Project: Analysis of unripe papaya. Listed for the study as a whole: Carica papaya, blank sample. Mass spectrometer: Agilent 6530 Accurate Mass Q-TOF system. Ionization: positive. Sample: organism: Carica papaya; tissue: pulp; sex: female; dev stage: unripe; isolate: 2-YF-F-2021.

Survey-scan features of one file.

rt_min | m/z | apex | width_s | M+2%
2.85 | 138.054 | 1.5e3 | 3 | -
2.86 | 224.081 | 1.7e3 | 2 | -
2.88 | 143.018 | 1.7e3 | 2 | -
2.88 | 175.030 | 1.6e3 | 1 | -
2.88 | 145.056 | 3.0e3 | 1 | -
2.88 | 158.009 | 1.8e3 | 1 | -
2.89 | 203.005 | 1.7e3 | 2 | -
2.89 | 112.010 | 1.5e3 | 3 | -
2.89 | 133.064 | 3.0e3 | 2 | -
2.89 | 175.113 | 2.2e3 | 2 | -
2.90 | 307.590 | 2.9e3 | 2 | -
2.90 | 84.964 | 2.3e3 | 2 | -
2.90 | 125.989 | 2.2e3 | 2 | -
2.90 | 149.957 | 2.1e3 | 2 | -
2.90 | 96.965 | 1.6e3 | 2 | -
2.90 | 143.004 | 1.6e3 | 2 | -
2.90 | 151.951 | 1.5e3 | 2 | -
2.91 | 151.039 | 3.1e3 | 2 | -
2.92 | 84.959 | 2.0e3 | 2 | -
2.92 | 97.968 | 2.7e3 | 1 | -
2.92 | 200.129 | 2.3e3 | 2 | -
2.92 | 149.951 | 2.2e3 | 1 | -
2.94 | 133.065 | 2.2e3 | 2 | -
2.94 | 149.958 | 1.6e3 | 3 | -
2.94 | 150.067 | 3.6e3 | 2 | -
2.94 | 312.129 | 3.4e3 | 2 | -
2.94 | 218.149 | 1.7e3 | 2 | -
2.95 | 147.040 | 3.2e3 | 4 | -
2.95 | 200.139 | 2.5e3 | 2 | -
2.95 | 230.999 | 1.8e3 | 2 | -
2.95 | 157.021 | 3.1e3 | 1 | -
2.95 | 379.183 | 1.8e3 | 3 | -
2.95 | 388.629 | 1.7e3 | 3 | -
2.95 | 85.033 | 1.7e3 | 5 | -
2.95 | 164.080 | 1.5e3 | 3 | -
2.96 | 326.136 | 4.5e3 | 3 | -
2.96 | 193.044 | 3.9e3 | 2 | -
2.96 | 193.140 | 3.2e3 | 2 | -
2.96 | 256.047 | 2.9e3 | 3 | -
2.96 | 166.127 | 2.3e3 | 3 | -
2.96 | 219.142 | 2.3e3 | 3 | -
2.96 | 113.039 | 2.1e3 | 3 | -
2.96 | 289.071 | 2.1e3 | 1 | -
2.96 | 147.078 | 2.0e3 | 4 | -
2.96 | 246.160 | 1.6e3 | 3 | -
2.96 | 113.969 | 1.4e3 | 5 | -
2.96 | 446.173 | 5.3e3 | 3 | -
2.96 | 322.126 | 4.0e3 | 2 | -
2.96 | 422.236 | 3.9e3 | 2 | -
2.96 | 284.119 | 3.7e3 | 2 | -
2.96 | 152.065 | 3.5e3 | 3 | -
2.96 | 381.206 | 3.2e3 | 3 | -
2.96 | 184.143 | 3.2e3 | 2 | -
2.96 | 409.201 | 3.1e3 | 3 | -
2.96 | 407.057 | 3.0e3 | 2 | -
2.96 | 437.996 | 2.6e3 | 3 | -
2.96 | 84.049 | 2.3e3 | 3 | -
2.96 | 395.089 | 2.0e3 | 2 | -
2.96 | 410.195 | 1.9e3 | 2 | -
2.96 | 158.013 | 1.9e3 | 1 | -
2.96 | 175.120 | 1.8e3 | 2 | -
2.96 | 390.229 | 1.7e3 | 2 | -
2.96 | 261.080 | 1.7e3 | 2 | -
2.96 | 213.131 | 1.7e3 | 3 | -
2.96 | 224.105 | 1.5e3 | 2 | -
2.96 | 212.018 | 1.5e3 | 2 | -
2.97 | 288.078 | 5.1e3 | 2 | -
2.97 | 287.992 | 3.8e3 | 3 | -
2.97 | 184.138 | 3.4e3 | 3 | -
2.97 | 139.054 | 3.0e3 | 3 | -
2.97 | 269.126 | 2.5e3 | 2 | -
2.97 | 230.147 | 4.4e3 | 3 | -
2.97 | 407.046 | 3.2e3 | 3 | -
2.97 | 248.157 | 2.4e3 | 3 | -
2.97 | 204.030 | 2.3e3 | 2 | -
2.97 | 119.053 | 1.7e3 | 3 | -
2.97 | 214.149 | 1.6e3 | 2 | -
2.97 | 116.074 | 1.6e3 | 3 | -
2.97 | 137.081 | 1.4e3 | 2 | -
2.97 | 123.049 | 4.1e3 | 4 | -
2.97 | 219.147 | 2.2e3 | 2 | -
2.97 | 168.060 | 2.0e3 | 3 | -
2.97 | 204.036 | 2.0e3 | 3 | -
2.97 | 190.118 | 1.9e3 | 3 | -
2.97 | 244.169 | 1.7e3 | 3 | -
2.98 | 125.992 | 2.2e3 | 3 | -
2.98 | 260.169 | 3.5e3 | 2 | -
2.98 | 168.056 | 2.4e3 | 2 | -
2.98 | 133.067 | 2.3e3 | 2 | -
2.99 | 206.109 | 2.8e3 | 2 | -
2.99 | 112.013 | 1.6e3 | 3 | -
2.99 | 258.148 | 3.8e3 | 1 | -
2.99 | 122.970 | 1.8e3 | 3 | -
3.00 | 121.051 | 2.1e3 | 1 | -
3.00 | 288.064 | 1.8e3 | 1 | -
3.01 | 388.109 | 2.0e3 | 2 | -
3.02 | 127.075 | 3.9e3 | 5 | -
3.02 | 158.003 | 2.1e3 | 3 | -
3.02 | 143.005 | 1.8e3 | 4 | -
3.02 | 134.107 | 1.4e3 | 3 | -
3.03 | 175.108 | 1.6e3 | 3 | -
3.03 | 125.985 | 2.5e3 | 3 | -
3.03 | 122.964 | 2.2e3 | 17 | -
3.03 | 133.062 | 2.0e3 | 4 | -
3.03 | 264.144 | 1.6e3 | 9 | -
3.03 | 130.966 | 1.5e3 | 13 | -
3.03 | 176.051 | 1.5e3 | 2 | -
3.04 | 182.980 | 1.6e3 | 3 | -
3.04 | 291.118 | 1.4e3 | 4 | -
3.05 | 151.036 | 3.6e3 | 5 | -
3.05 | 266.124 | 3.0e3 | 3 | -
3.06 | 420.103 | 1.6e3 | 2 | -
3.06 | 180.085 | 2.8e3 | 3 | -
3.06 | 198.096 | 2.0e3 | 5 | -
3.06 | 307.087 | 1.9e3 | 3 | -
3.07 | 249.046 | 2.6e3 | 6 | -
3.07 | 97.969 | 2.6e3 | 6 | -
3.07 | 144.066 | 1.6e3 | 7 | -
3.08 | 143.003 | 1.9e3 | 3 | -
3.08 | 202.998 | 1.8e3 | 13 | -
3.08 | 182.982 | 1.8e3 | 2 | -
3.08 | 203.052 | 1.7e3 | 4 | -
3.08 | 127.032 | 4.2e3 | 2 | -
3.09 | 158.001 | 2.1e3 | 2 | -
3.10 | 128.953 | 1.9e3 | 3 | -
3.12 | 249.043 | 1.8e3 | 3 | -
3.12 | 203.048 | 1.6e3 | 2 | -
3.13 | 143.003 | 1.8e3 | 2 | -
3.13 | 125.987 | 3.1e3 | 10 | -
3.14 | 127.029 | 4.5e3 | 10 | -
3.14 | 112.007 | 1.8e3 | 9 | -
3.14 | 85.028 | 1.8e3 | 7 | -
3.14 | 210.148 | 1.6e3 | 5 | -
3.14 | 168.050 | 2.6e3 | 15 | -
3.14 | 198.095 | 2.0e3 | 6 | -
3.14 | 182.979 | 1.8e3 | 4 | -
3.14 | 151.949 | 1.7e3 | 10 | -
3.16 | 133.063 | 1.5e3 | 20 | -
3.17 | 180.085 | 2.8e3 | 7 | -
3.17 | 143.002 | 1.7e3 | 4 | -
3.17 | 307.079 | 1.4e3 | 4 | -
3.18 | 145.049 | 2.9e3 | 17 | -
3.18 | 111.010 | 1.9e3 | 16 | -
3.18 | 158.002 | 2.1e3 | 6 | -
3.19 | 203.050 | 2.0e3 | 5 | -
3.20 | 151.035 | 4.1e3 | 9 | -
3.21 | 151.092 | 2.1e3 | 2 | -
3.21 | 217.116 | 1.4e3 | 2 | -
3.21 | 266.127 | 1.6e3 | 2 | -
3.21 | 182.979 | 1.4e3 | 2 | -
3.23 | 87.101 | 2.6e3 | 6 | -
3.24 | 151.096 | 3.4e3 | 5 | -
3.25 | 213.978 | 3.1e3 | 4 | -
3.25 | 130.971 | 1.7e3 | 2 | -
3.26 | 182.030 | 4.7e3 | 6 | -
3.26 | 127.027 | 3.5e3 | 2 | -
3.26 | 259.032 | 1.9e3 | 2 | -
3.26 | 342.143 | 1.7e3 | 3 | -
3.26 | 199.043 | 1.6e3 | 4 | -
3.28 | 180.089 | 2.3e3 | 2 | -
3.29 | 189.124 | 1.5e3 | 6 | -
3.29 | 266.126 | 1.5e3 | 2 | -
3.30 | 203.049 | 1.9e3 | 2 | -
3.30 | 182.984 | 1.6e3 | 8 | -
3.31 | 264.143 | 1.8e3 | 4 | -
3.31 | 158.004 | 2.0e3 | 3 | -
3.31 | 130.966 | 1.6e3 | 4 | -
3.32 | 249.048 | 1.4e3 | 4 | -
3.32 | 143.001 | 2.2e3 | 3 | -
3.34 | 203.052 | 2.3e3 | 1 | -
3.34 | 145.051 | 1.9e3 | 2 | -
3.36 | 202.998 | 1.4e3 | 5 | -
3.38 | 149.953 | 2.9e3 | 30 | -
3.38 | 249.044 | 1.6e3 | 18 | -
3.39 | 129.020 | 1.7e3 | 8 | -
3.41 | 127.028 | 5.0e3 | 9 | -
3.41 | 84.960 | 2.8e3 | 28 | -
3.41 | 180.086 | 2.4e3 | 26 | -
3.41 | 128.953 | 1.5e3 | 10 | -
3.42 | 152.035 | 1.4e3 | 4 | -
3.42 | 185.064 | 1.4e3 | 6 | -
3.43 | 145.048 | 1.8e3 | 11 | -
3.43 | 203.050 | 2.0e3 | 9 | -
3.43 | 198.097 | 1.8e3 | 19 | -
3.44 | 261.142 | 1.6e3 | 4 | -
3.44 | 129.021 | 1.8e3 | 5 | -
3.45 | 143.004 | 2.1e3 | 7 | -
3.46 | 202.997 | 1.4e3 | 3 | -
3.46 | 261.144 | 1.5e3 | 2 | -
3.48 | 111.010 | 2.4e3 | 21 | -
3.49 | 151.035 | 4.5e3 | 15 | -
3.49 | 97.969 | 3.2e3 | 69 | -
3.49 | 142.998 | 1.8e3 | 1 | -
3.49 | 158.002 | 2.7e3 | 12 | -
3.50 | 151.950 | 1.8e3 | 15 | -
3.50 | 182.978 | 1.7e3 | 6 | -
3.51 | 122.964 | 2.4e3 | 18 | -
3.55 | 203.053 | 1.9e3 | 4 | -
3.55 | 145.049 | 1.6e3 | 2 | -
3.56 | 143.004 | 2.2e3 | 2 | -
